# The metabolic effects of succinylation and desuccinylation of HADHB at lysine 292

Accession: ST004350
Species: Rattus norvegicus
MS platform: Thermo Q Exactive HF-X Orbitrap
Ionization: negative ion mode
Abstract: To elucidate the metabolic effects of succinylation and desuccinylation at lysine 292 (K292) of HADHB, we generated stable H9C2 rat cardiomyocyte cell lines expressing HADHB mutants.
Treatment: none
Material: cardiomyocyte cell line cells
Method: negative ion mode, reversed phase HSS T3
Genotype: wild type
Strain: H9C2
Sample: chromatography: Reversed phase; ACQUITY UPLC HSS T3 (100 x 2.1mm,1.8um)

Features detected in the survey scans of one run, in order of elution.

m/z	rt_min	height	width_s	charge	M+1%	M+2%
154.050	1.62	5.8e5	16	-	-	-
356.823	1.62	5.3e5	17	-	-	-
170.045	1.62	4.8e5	15	-	-	-
131.034	1.63	2.7e6	87	-	-	-
113.059	1.63	5.0e5	7	-	-	-
96.978	1.65	1.6e6	28	-	-	-
412.785	1.65	6.0e5	7	-	-	-
113.023	1.66	2.7e6	181	-	-	-
114.019	1.66	2.2e6	33	-	-	-
88.003	1.66	1.3e6	137	-	-	-
157.013	1.66	6.3e5	23	-	-	-
136.099	1.66	6.0e5	16	-	-	-
173.045	1.66	5.3e5	32	-	-	-
164.059	1.67	1.4e6	3	-	-	-
89.995	1.67	7.9e5	34	-	-	-
248.113	1.67	6.6e5	15	-	-	-
464.000	1.67	6.4e5	9	-	-	-
423.992	1.67	6.0e5	19	-	-	-
156.916	1.67	5.2e5	18	-	-	-
361.990	1.68	6.6e5	18	-	-	-
162.055	1.68	5.7e5	5	-	-	-
158.126	1.68	5.2e5	13	-	-	-
199.018	1.68	4.8e5	14	-	-	-
196.060	1.70	1.8e6	7	-	-	-
289.009	1.70	1.7e6	62	-	-	-
366.032	1.70	1.4e6	17	-	-	-
100.003	1.70	9.0e5	34	-	-	-
461.948	1.70	8.2e5	10	-	-	-
529.046	1.70	7.8e5	5	-	-	-
363.969	1.70	6.7e5	9	-	-	-
100.039	1.70	6.2e5	46	-	-	-
126.030	1.70	5.9e5	28	-	-	-
110.898	1.70	5.8e5	15	-	-	-
197.118	1.70	5.6e5	19	-	-	-
180.066	1.71	4.6e6	13	-	-	-
116.034	1.71	3.1e6	181	-	-	-
403.993	1.71	1.7e6	13	-	-	-
399.947	1.71	1.1e6	15	-	-	-
150.055	1.71	6.9e5	7	-	-	-
335.065	1.71	6.8e5	9	-	-	-
199.097	1.71	6.4e5	11	-	-	-
302.045	1.71	6.0e5	6	-	-	-
173.117	1.71	6.0e5	63	-	-	-
341.988	1.72	3.5e6	13	-	-	-
431.169	1.72	2.5e6	8	1	18	-
284.090	1.72	2.1e6	7	-	-	-
190.026	1.72	1.6e6	13	-	-	-
281.986	1.72	1.6e6	9	-	-	-
238.003	1.72	8.8e5	9	-	-	-
401.945	1.72	8.3e5	10	-	-	-
361.486	1.72	8.0e5	7	-	-	-
286.088	1.72	7.4e5	4	-	-	-
306.029	1.72	7.2e5	17	-	-	-
200.047	1.73	4.8e6	10	-	-	-
279.989	1.73	2.5e6	10	-	-	-
409.090	1.73	2.2e6	7	-	-	-
471.089	1.73	2.0e6	7	-	-	-
113.034	1.73	1.3e6	24	-	-	-
467.049	1.73	1.2e6	7	-	-	-
198.076	1.73	1.0e6	14	-	-	-
538.189	1.73	1.0e6	5	-	-	-
411.087	1.73	8.2e5	7	-	-	-
337.947	1.73	7.7e5	11	-	-	-
101.019	1.73	6.8e5	31	-	-	-
289.944	1.73	6.5e5	5	-	-	-
469.046	1.73	4.7e5	7	-	-	-
262.048	1.75	5.7e6	10	1	12	-
214.071	1.75	2.0e6	8	-	-	-
102.019	1.75	1.7e6	67	-	-	-
329.149	1.75	1.7e6	7	-	-	-
304.033	1.75	1.6e6	15	-	-	-
339.943	1.75	1.3e6	10	-	-	-
96.962	1.75	1.2e6	14	-	-	-
343.986	1.75	1.1e6	10	-	-	-
276.085	1.75	1.0e6	10	-	-	-
118.065	1.75	5.9e5	4	-	-	-
212.876	1.75	5.8e5	4	-	-	-
491.094	1.75	5.8e5	7	-	-	-
202.045	1.76	1.7e6	10	-	-	-
433.136	1.76	1.2e6	9	-	-	-
154.918	1.76	1.1e6	30	-	-	-
422.156	1.76	7.5e5	4	-	-	-
515.139	1.76	6.6e5	8	-	-	-
240.103	1.76	5.1e5	4	-	-	-
108.044	1.76	4.7e5	38	-	-	-
328.078	1.77	2.0e6	13	-	-	-
396.842	1.77	5.6e5	12	-	-	-
187.060	1.77	5.2e5	5	-	-	-
347.109	1.77	4.8e5	4	-	-	-
277.059	1.78	5.1e6	10	-	-	-
317.099	1.78	1.5e6	6	-	-	-
156.915	1.78	5.1e5	22	-	-	-
279.056	1.80	1.9e6	7	-	-	-
301.103	1.80	1.2e6	6	-	-	-
108.901	1.80	8.5e5	47	-	-	-
112.998	1.80	5.5e5	29	-	-	-
162.055	1.80	5.3e5	4	-	-	-
124.051	1.80	5.0e5	10	-	-	-
125.034	1.81	2.7e6	13	-	-	-
241.082	1.81	2.2e6	9	-	-	-
579.024	1.81	9.2e5	55	-	-	-
122.031	1.81	7.2e5	44	-	-	-
197.042	1.81	5.1e5	5	-	-	-
165.018	1.82	1.7e6	14	-	-	-
199.058	1.82	9.8e5	13	-	-	-
410.080	1.82	7.9e5	16	-	-	-
97.029	1.82	7.5e5	51	-	-	-
175.014	1.82	5.5e5	8	-	-	-
278.114	1.82	5.0e5	4	-	-	-
162.893	1.82	4.8e5	13	-	-	-
134.052	1.82	4.8e5	10	-	-	-
99.008	1.83	1.7e6	179	-	-	-
231.044	1.83	1.5e6	29	-	-	-
86.024	1.83	1.4e6	30	-	-	-
185.056	1.83	9.0e5	37	-	-	-
377.032	1.83	8.1e5	22	-	-	-
88.987	1.83	6.1e5	46	-	-	-
183.004	1.83	5.1e5	16	-	-	-
121.039	1.83	5.1e5	49	-	-	-
298.931	1.84	8.8e5	24	-	-	-
143.020	1.84	5.8e5	31	-	-	-
130.039	1.84	4.7e5	10	-	-	-
282.957	1.86	1.4e6	23	-	-	-
147.011	1.86	8.7e5	16	-	-	-
96.986	1.86	5.2e5	13	-	-	-
137.071	1.87	6.7e5	16	-	-	-
236.931	1.88	1.5e6	25	-	-	-
153.030	1.88	4.9e5	14	-	-	-
88.043	1.88	4.8e5	5	-	-	-
265.093	1.90	5.4e6	6	-	-	-
301.069	1.90	1.7e6	5	-	-	-
364.959	1.90	7.0e5	9	-	-	-
127.000	1.91	5.6e5	37	-	-	-
394.073	1.92	1.5e6	11	-	-	-
261.055	1.92	1.0e6	16	-	-	-
463.998	1.92	4.8e5	22	-	-	-
506.091	1.93	8.6e5	7	-	-	-
420.145	1.93	5.2e5	10	-	-	-
305.022	1.95	3.0e6	24	-	-	-
260.976	1.95	2.0e6	25	-	-	-
496.102	1.95	1.1e6	12	-	-	-
280.978	1.95	9.9e5	28	-	-	-
208.930	1.95	8.2e5	8	-	-	-
239.091	1.95	4.6e5	7	-	-	-
708.125	1.96	1.6e6	8	1	30	-
352.063	1.96	1.6e6	11	-	-	-
232.064	1.96	9.0e5	9	-	-	-
253.217	1.96	5.6e5	34	-	-	-
179.046	1.96	4.7e5	8	-	-	-
495.102	1.97	4.7e6	10	2	43	-
238.928	1.97	6.6e5	7	-	-	-
108.019	1.97	5.7e5	17	-	-	-
158.089	1.97	5.4e5	40	-	-	-
464.113	1.97	5.0e5	5	-	-	-
342.566	1.98	4.0e6	9	2	34	-
255.083	1.98	2.2e6	8	-	-	-
144.102	1.98	2.1e6	7	-	-	-
336.018	1.98	1.4e6	10	-	-	-
453.979	1.98	1.0e6	8	-	-	-
515.981	1.98	9.6e5	8	-	-	-
322.088	1.98	8.6e5	11	-	-	-
282.048	1.98	8.5e5	11	-	-	-
374.040	1.98	7.8e5	9	-	-	-
355.082	1.98	6.0e5	8	-	-	-
330.116	1.98	5.8e5	9	-	-	-
76.238	1.98	4.7e5	4	-	-	-
256.076	1.99	6.1e6	9	1	11	-
396.021	1.99	3.0e6	9	-	-	-
437.213	1.99	2.6e6	7	1	25	-
459.196	1.99	2.5e6	6	1	24	-
458.020	1.99	1.9e6	8	-	-	-
358.064	1.99	1.2e6	10	-	-	-
405.165	1.99	1.1e6	6	-	-	-
197.807	1.99	6.9e5	26	-	-	-
420.064	1.99	6.1e5	8	-	-	-
393.977	1.99	6.0e5	6	-	-	-
169.061	1.99	5.7e5	11	-	-	-
88.042	1.99	5.7e5	5	-	-	-
292.036	1.99	5.6e5	4	-	-	-
456.844	1.99	5.5e5	6	-	-	-
428.025	1.99	5.4e5	8	-	-	-
146.081	2.01	6.0e6	8	1	7	-
334.020	2.01	2.2e6	10	-	-	-
382.109	2.01	1.5e6	9	-	-	-
97.040	2.01	1.3e6	15	-	-	-
558.900	2.01	1.1e6	25	-	-	-
436.038	2.01	1.1e6	10	-	-	-
107.024	2.01	8.1e5	22	-	-	-
110.035	2.01	8.0e5	9	-	-	-
91.029	2.01	7.9e5	10	-	-	-
82.029	2.01	7.8e5	22	-	-	-
303.083	2.01	7.3e5	20	-	-	-
305.067	2.01	6.2e5	5	-	-	-
255.217	2.01	6.0e5	5	-	-	-
126.018	2.01	5.4e5	31	-	-	-
106.040	2.02	3.0e6	5	-	-	-
109.040	2.02	2.5e6	5	-	-	-
95.024	2.02	1.5e6	37	-	-	-
240.083	2.02	1.2e6	11	-	-	-
92.024	2.02	1.2e6	8	-	-	-
